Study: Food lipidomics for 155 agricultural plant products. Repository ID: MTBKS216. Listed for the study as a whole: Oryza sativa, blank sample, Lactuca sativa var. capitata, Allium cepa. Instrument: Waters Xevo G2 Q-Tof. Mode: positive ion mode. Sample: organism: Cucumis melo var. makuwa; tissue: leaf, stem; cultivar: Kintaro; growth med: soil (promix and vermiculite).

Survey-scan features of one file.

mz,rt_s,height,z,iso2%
111.091,784,8.5e2,-,-
149.926,784,4.9e2,-,-
128.108,785,4.6e2,-,-
183.104,785,3.4e2,-,-
171.149,785,6.4e2,-,-
169.134,787,4.5e2,-,-
149.934,787,7.7e2,-,-
688.477,788,4.8e2,-,-
188.959,789,9.3e2,-,-
147.932,789,8.4e2,-,-
688.464,789,4.8e2,-,-
170.130,790,9.6e2,-,-
792.572,791,3.3e2,-,-
171.146,792,6.7e2,-,-
190.954,793,5.1e2,-,-
169.136,793,4.7e2,-,-
149.929,794,5.9e2,-,-
111.094,794,4.0e2,-,-
688.490,794,4.0e2,-,-
169.132,794,3.3e2,-,-
186.046,794,4.2e2,-,-
111.090,795,3.8e2,-,-
171.150,797,7.4e2,-,-
103.955,797,3.4e2,-,-
196.990,798,3.4e2,-,-
170.124,799,4.0e2,-,-
188.961,800,5.0e2,-,-
147.936,800,4.3e2,-,-
155.972,801,5.1e2,-,-
169.137,802,4.5e2,-,-
710.456,802,4.2e2,-,-
146.980,803,1.3e3,-,-
149.931,803,9.9e2,-,-
199.129,804,4.1e2,-,-
188.958,804,7.6e2,-,-
171.147,805,6.9e2,-,-
103.958,806,3.5e2,-,-
182.086,806,4.1e2,-,-
170.128,806,8.8e2,-,-
128.106,807,6.3e2,-,-
111.084,807,3.5e2,-,-
190.956,809,6.4e2,-,-
792.558,809,5.4e2,-,-
170.133,809,4.6e2,-,-
149.934,810,9.0e2,-,-
169.132,810,3.9e2,-,-
146.981,811,9.8e2,-,-
128.106,811,4.3e2,-,-
171.150,811,7.2e2,-,-
170.127,811,6.8e2,-,-
171.141,812,4.8e2,-,-
111.094,813,4.9e2,-,-
128.108,814,3.8e2,-,-
188.957,814,6.7e2,-,-
171.148,814,9.2e2,-,-
391.291,815,3.9e2,-,-
103.954,815,3.5e2,-,-
190.959,816,6.4e2,-,-
171.152,816,4.0e2,-,-
149.931,816,9.4e2,-,-
169.131,817,5.6e2,-,-
207.155,817,3.3e2,-,-
118.087,818,3.7e2,-,-
147.930,819,1.0e3,-,-
190.955,819,7.0e2,-,-
169.133,819,4.0e2,-,-
188.963,820,3.5e2,-,-
207.155,821,3.5e2,-,-
183.149,822,4.4e2,-,-
170.129,823,5.0e2,-,-
196.997,823,4.3e2,-,-
111.095,823,3.9e2,-,-
171.148,823,8.5e2,-,-
190.959,824,7.9e2,-,-
146.981,824,8.6e2,-,-
147.933,826,9.8e2,-,-
171.149,827,7.5e2,-,-
190.964,828,3.9e2,-,-
170.128,829,6.8e2,-,-
147.934,832,9.9e2,-,-
171.150,832,6.9e2,-,-
190.959,834,9.0e2,-,-
213.184,834,3.7e2,-,-
146.984,835,4.8e2,-,-
188.956,835,5.8e2,-,-
147.932,836,9.7e2,-,-
139.117,836,3.9e2,-,-
170.129,836,3.9e2,-,-
111.092,836,3.9e2,-,-
170.132,838,4.8e2,-,-
171.149,839,1.6e3,-,-
147.934,840,6.4e2,-,-
146.982,841,6.7e2,-,-
197.002,841,4.0e2,-,-
207.154,841,4.7e2,-,-
170.128,842,5.3e2,-,-
111.093,845,3.4e2,-,-
190.957,847,5.9e2,-,-
170.128,848,7.4e2,-,-
207.152,848,4.0e2,-,-
188.958,848,8.0e2,-,-
146.978,848,8.0e2,-,-
147.939,850,3.3e2,-,-
188.952,851,1.0e3,-,-
188.960,851,5.9e2,-,-
169.134,851,3.9e2,-,-
196.992,853,4.1e2,-,-
118.088,853,4.3e2,-,-
146.981,853,4.3e2,-,-
128.109,854,3.5e2,-,-
144.980,855,1.0e3,-,-
171.147,855,8.7e2,-,-
125.102,855,3.6e2,-,-
149.931,856,9.5e2,-,-
199.169,856,3.5e2,-,-
188.960,859,5.9e2,-,-
190.961,859,5.5e2,-,-
171.150,860,7.0e2,-,-
146.979,860,5.2e2,-,-
188.956,862,8.5e2,-,-
149.930,862,8.5e2,-,-
169.125,863,4.3e2,-,-
114.091,863,3.7e2,-,-
171.148,863,8.9e2,-,-
155.116,863,4.7e2,-,-
146.983,864,3.3e2,-,-
188.958,865,6.9e2,-,-
147.933,865,5.8e2,-,-
144.979,865,9.7e2,-,-
190.958,867,1.1e3,-,-
170.125,868,6.6e2,-,-
